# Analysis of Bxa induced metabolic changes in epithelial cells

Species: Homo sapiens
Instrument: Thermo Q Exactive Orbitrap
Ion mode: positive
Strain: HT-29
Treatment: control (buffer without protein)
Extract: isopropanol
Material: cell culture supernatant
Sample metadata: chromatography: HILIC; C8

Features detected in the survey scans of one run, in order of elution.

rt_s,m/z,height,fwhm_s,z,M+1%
111,336.311,1.4e5,3,1,20
111,359.218,1.1e5,3,1,18
111,230.154,7.6e4,2,-,-
111,247.154,4.8e4,3,-,-
111,378.049,3.7e4,6,-,-
111,173.154,3.4e4,2,-,-
111,283.118,2.7e4,8,-,-
111,335.106,2.4e4,3,-,-
111,266.232,2.3e4,2,-,-
112,295.014,1.3e5,2,-,-
112,348.202,7.5e4,4,-,-
112,414.322,5.8e4,3,1,30
112,228.123,3.2e4,3,-,-
112,448.233,2.6e4,4,-,-
112,307.248,2.5e4,3,-,-
112,251.128,2.4e4,5,-,-
112,88.765,2.2e4,4,-,-
112,322.295,1.9e4,2,-,-
112,377.046,1.9e5,6,-,-
112,308.280,1.7e5,3,1,15
112,291.253,1.6e5,3,1,15
112,169.086,7.8e4,5,-,-
112,400.306,7.6e4,2,1,20
112,255.123,4.8e4,3,-,-
112,376.306,3.6e4,2,-,-
112,151.096,3.5e4,4,-,-
112,454.989,2.9e4,4,-,-
112,338.218,2.7e4,3,-,-
112,206.139,2.7e4,2,-,-
112,393.203,2.4e4,4,-,-
112,433.041,2.0e4,3,-,-
113,336.326,2.0e5,2,1,21
113,495.992,7.7e4,6,1,28
113,227.128,4.7e4,5,-,-
113,238.165,4.1e4,2,-,-
113,263.222,2.4e4,2,-,-
113,221.138,1.5e5,2,-,-
113,279.180,1.5e5,2,1,12
113,304.176,8.3e4,3,-,-
113,296.207,5.3e4,2,-,-
